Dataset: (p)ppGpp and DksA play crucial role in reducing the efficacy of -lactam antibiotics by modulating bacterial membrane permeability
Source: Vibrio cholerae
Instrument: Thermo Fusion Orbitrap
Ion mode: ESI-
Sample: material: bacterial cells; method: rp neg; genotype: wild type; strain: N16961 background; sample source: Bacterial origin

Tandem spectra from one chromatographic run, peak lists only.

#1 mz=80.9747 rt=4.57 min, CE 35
64.832; 100 / 68.493; 95

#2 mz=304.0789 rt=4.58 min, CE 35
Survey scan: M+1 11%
56.023; 7 / 61.988; 100 / 101.941; 51 / 111.967; 9 / 142.998; 9 / 145.930; 78 / 234.998; 8 / 248.209; 9 / 285.944; 9

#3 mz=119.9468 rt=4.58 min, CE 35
51.028; 9 / 61.988; 100 / 68.815; 9 / 76.630; 10 / 92.322; 11

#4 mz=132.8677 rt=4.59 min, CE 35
92.978; 26 / 124.956; 28 / 126.891; 34 / 130.073; 30 / 132.867; 100

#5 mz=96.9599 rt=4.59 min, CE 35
60.893; 8 / 78.959; 99 / 79.957; 58 / 96.960; 100

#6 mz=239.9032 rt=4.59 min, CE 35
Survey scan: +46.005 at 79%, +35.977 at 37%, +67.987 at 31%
59.022; 95 / 63.022; 94 / 103.999; 97 / 107.991; 98 / 145.899; 100

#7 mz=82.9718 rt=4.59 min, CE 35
51.949; 76 / 55.375; 78 / 56.479; 87 / 61.570; 76 / 66.990; 82 / 69.031; 100

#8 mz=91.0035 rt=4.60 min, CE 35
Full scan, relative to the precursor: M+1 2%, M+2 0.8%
68.349; 91 / 72.025; 95 / 76.925; 92 / 77.400; 100 / 84.715; 94

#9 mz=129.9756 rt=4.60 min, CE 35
61.988; 100

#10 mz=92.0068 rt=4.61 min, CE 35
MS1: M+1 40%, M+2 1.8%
50.907; 80 / 50.945; 100 / 51.149; 77 / 51.537; 78 / 53.338; 72 / 54.918; 90 / 60.543; 92 / 82.580; 87 / 84.844; 96 / 87.383; 85

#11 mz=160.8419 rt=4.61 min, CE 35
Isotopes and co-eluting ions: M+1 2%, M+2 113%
52.072; 13 / 104.986; 20 / 111.058; 12 / 111.845; 14 / 160.842; 100

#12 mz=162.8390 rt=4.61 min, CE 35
50.030; 11 / 61.988; 19 / 67.954; 14 / 90.959; 12 / 91.874; 13 / 118.992; 14 / 121.069; 13 / 162.839; 100

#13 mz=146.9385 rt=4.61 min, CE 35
61.988; 100

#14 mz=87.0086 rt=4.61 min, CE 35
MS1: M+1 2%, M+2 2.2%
53.964; 75 / 58.979; 70 / 59.797; 72 / 64.274; 75 / 64.377; 72 / 68.459; 77 / 68.468; 79 / 68.679; 68 / 69.526; 72 / 76.788; 72 / 78.302; 69 / 78.408; 80 / 87.008; 100

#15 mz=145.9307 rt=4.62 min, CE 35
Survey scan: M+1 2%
51.760; 28 / 61.988; 100 / 68.023; 29 / 69.196; 32 / 87.727; 31 / 89.132; 32 / 122.770; 31 / 137.095; 30

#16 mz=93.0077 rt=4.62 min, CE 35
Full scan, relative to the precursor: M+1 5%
52.662; 78 / 59.008; 81 / 65.014; 82 / 70.481; 69 / 76.108; 76 / 90.398; 100

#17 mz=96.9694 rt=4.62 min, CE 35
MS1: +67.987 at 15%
54.107; 7 / 56.536; 9 / 64.341; 7 / 65.399; 7 / 70.392; 7 / 70.665; 8 / 71.364; 8 / 78.959; 100 / 79.957; 37 / 82.300; 7 / 84.605; 7 / 88.263; 6 / 88.270; 9

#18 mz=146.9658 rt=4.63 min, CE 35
61.988; 100

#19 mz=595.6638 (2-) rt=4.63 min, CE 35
78.959; 36 / 111.020; 10 / 158.925; 20 / 272.957; 12 / 305.018; 6 / 323.029; 10 / 384.984; 11 / 402.995; 23 / 442.194; 7 / 586.658; 5 / 587.158; 5 / 595.663; 100 / 603.263; 10 / 788.330; 10

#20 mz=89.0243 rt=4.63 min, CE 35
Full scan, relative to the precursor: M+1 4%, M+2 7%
56.263; 11 / 60.764; 14 / 61.470; 11 / 78.210; 12 / 78.820; 11 / 89.024; 100

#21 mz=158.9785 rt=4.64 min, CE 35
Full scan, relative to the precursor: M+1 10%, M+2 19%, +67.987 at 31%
68.995; 23 / 99.006; 12 / 102.988; 100 / 130.983; 65

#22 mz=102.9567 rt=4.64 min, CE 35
53.199; 100 / 54.425; 97

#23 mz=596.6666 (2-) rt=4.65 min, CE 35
78.959; 85 / 96.969; 18 / 111.020; 30 / 158.925; 38 / 272.956; 38 / 305.018; 12 / 323.028; 13 / 384.986; 20 / 402.995; 43 / 403.998; 16 / 596.666; 100 / 603.264; 23 / 604.264; 12 / 690.376; 12

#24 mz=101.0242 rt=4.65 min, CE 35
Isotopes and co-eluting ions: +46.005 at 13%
56.543; 91 / 57.384; 94 / 66.018; 89 / 85.632; 97 / 93.643; 100

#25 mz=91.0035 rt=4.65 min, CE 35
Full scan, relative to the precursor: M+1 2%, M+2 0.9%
69.191; 100 / 78.073; 96

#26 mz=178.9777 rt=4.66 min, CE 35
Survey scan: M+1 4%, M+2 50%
66.990; 13 / 90.998; 100 / 102.012; 12 / 127.899; 13 / 134.988; 100

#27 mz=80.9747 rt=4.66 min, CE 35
69.046; 100 / 73.868; 93 / 76.585; 92

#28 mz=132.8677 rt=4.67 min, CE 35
57.941; 23 / 61.088; 25 / 93.128; 24 / 96.063; 26 / 132.867; 100

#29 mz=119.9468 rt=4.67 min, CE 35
59.567; 11 / 61.988; 100 / 67.330; 10 / 70.989; 12 / 85.639; 10

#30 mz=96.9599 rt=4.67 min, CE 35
50.105; 6 / 51.805; 6 / 52.134; 8 / 54.427; 7 / 59.434; 6 / 61.258; 8 / 64.703; 9 / 74.539; 6 / 78.959; 99 / 79.957; 49 / 95.172; 7 / 96.960; 100

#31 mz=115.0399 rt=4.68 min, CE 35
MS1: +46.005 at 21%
54.241; 85 / 64.345; 64 / 68.637; 84 / 95.991; 79 / 105.188; 100

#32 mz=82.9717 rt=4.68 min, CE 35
51.525; 100 / 51.763; 74 / 55.674; 77 / 56.541; 79 / 61.566; 98 / 63.619; 79 / 67.283; 81 / 78.605; 84

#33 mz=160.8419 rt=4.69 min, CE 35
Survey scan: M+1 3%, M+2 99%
104.986; 23 / 132.980; 16 / 159.209; 13 / 160.842; 100

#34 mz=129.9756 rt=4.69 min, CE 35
61.988; 100

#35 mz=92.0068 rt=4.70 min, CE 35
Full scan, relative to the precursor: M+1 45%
56.510; 100 / 57.429; 82 / 62.337; 91 / 73.583; 92 / 81.094; 91

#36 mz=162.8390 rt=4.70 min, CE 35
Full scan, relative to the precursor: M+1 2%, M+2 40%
82.021; 17 / 96.000; 13 / 105.024; 13 / 118.992; 19 / 162.839; 100

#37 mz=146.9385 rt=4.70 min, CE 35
61.988; 100

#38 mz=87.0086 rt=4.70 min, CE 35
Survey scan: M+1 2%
51.842; 51 / 57.333; 53 / 63.343; 48 / 69.907; 45 / 76.310; 44 / 87.008; 100

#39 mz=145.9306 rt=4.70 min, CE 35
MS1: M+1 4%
51.161; 48 / 56.488; 36 / 61.988; 100 / 67.381; 38 / 68.026; 37 / 69.341; 38 / 89.136; 34 / 112.693; 39 / 123.723; 34 / 135.490; 41

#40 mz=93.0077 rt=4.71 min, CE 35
52.112; 100 / 56.563; 81

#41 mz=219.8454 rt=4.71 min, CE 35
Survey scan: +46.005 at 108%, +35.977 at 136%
54.991; 63 / 105.918; 97 / 129.867; 100 / 144.966; 76 / 152.831; 66 / 177.216; 74 / 205.042; 77

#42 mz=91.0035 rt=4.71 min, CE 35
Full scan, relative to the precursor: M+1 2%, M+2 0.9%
50.246; 100

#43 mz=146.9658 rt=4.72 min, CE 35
61.988; 100

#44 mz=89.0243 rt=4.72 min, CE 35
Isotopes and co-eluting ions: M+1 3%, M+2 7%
54.121; 11 / 55.022; 14 / 57.591; 11 / 59.276; 11 / 61.207; 13 / 63.525; 10 / 64.025; 16 / 77.141; 15 / 89.024; 100

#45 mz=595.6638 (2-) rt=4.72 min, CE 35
78.959; 46 / 96.969; 11 / 111.019; 11 / 158.925; 21 / 272.957; 13 / 305.017; 7 / 323.029; 8 / 343.994; 5 / 384.983; 15 / 402.994; 31 / 442.193; 15 / 595.663; 100 / 603.264; 16 / 788.333; 13

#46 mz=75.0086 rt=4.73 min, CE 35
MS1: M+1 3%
53.118; 12 / 58.200; 13 / 75.009; 100

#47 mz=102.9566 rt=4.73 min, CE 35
78.386; 91 / 90.724; 100 / 92.103; 85

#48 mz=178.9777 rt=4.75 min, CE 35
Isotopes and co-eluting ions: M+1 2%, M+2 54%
53.832; 13 / 53.878; 13 / 65.764; 11 / 82.832; 11 / 89.240; 12 / 90.805; 11 / 90.998; 84 / 92.667; 14 / 100.374; 14 / 134.988; 100 / 178.977; 12

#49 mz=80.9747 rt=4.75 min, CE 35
61.246; 85 / 67.010; 77 / 67.671; 88 / 74.805; 95 / 77.183; 100

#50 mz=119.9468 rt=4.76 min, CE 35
53.243; 9 / 60.127; 7 / 61.988; 100 / 79.705; 9 / 80.800; 7 / 96.599; 7 / 100.499; 9 / 103.013; 7

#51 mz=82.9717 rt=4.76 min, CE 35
57.384; 95 / 57.520; 89 / 61.790; 79 / 73.465; 100 / 74.106; 81

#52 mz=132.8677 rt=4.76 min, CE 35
52.089; 27 / 55.169; 26 / 62.407; 25 / 63.352; 24 / 64.148; 25 / 64.942; 23 / 66.523; 24 / 72.736; 22 / 78.166; 23 / 104.065; 22 / 132.867; 100

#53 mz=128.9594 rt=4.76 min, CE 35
52.128; 84 / 89.812; 76 / 126.030; 100

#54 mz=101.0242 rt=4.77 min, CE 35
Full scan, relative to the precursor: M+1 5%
50.544; 63 / 53.425; 70 / 56.698; 76 / 62.792; 88 / 64.179; 72 / 65.956; 100 / 83.492; 65 / 94.783; 84

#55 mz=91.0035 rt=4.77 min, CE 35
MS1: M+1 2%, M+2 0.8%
51.543; 81 / 58.302; 100 / 79.038; 80 / 85.194; 88 / 88.684; 82

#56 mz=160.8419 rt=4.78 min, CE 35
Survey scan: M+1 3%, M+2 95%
104.986; 17 / 119.910; 13 / 133.022; 13 / 156.031; 12 / 160.842; 100

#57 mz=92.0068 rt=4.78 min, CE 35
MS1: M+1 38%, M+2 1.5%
53.025; 81 / 63.724; 87 / 66.953; 82 / 75.499; 86 / 82.721; 91 / 84.682; 91 / 87.342; 100

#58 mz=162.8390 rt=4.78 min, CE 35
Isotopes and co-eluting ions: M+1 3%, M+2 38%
61.988; 21 / 88.086; 17 / 94.925; 18 / 117.054; 17 / 131.989; 17 / 162.839; 100

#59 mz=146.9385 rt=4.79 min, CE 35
61.988; 100

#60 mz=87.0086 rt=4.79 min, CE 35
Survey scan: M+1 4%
51.857; 94 / 60.063; 94 / 62.256; 80 / 62.584; 91 / 63.868; 91 / 66.895; 97 / 73.764; 100
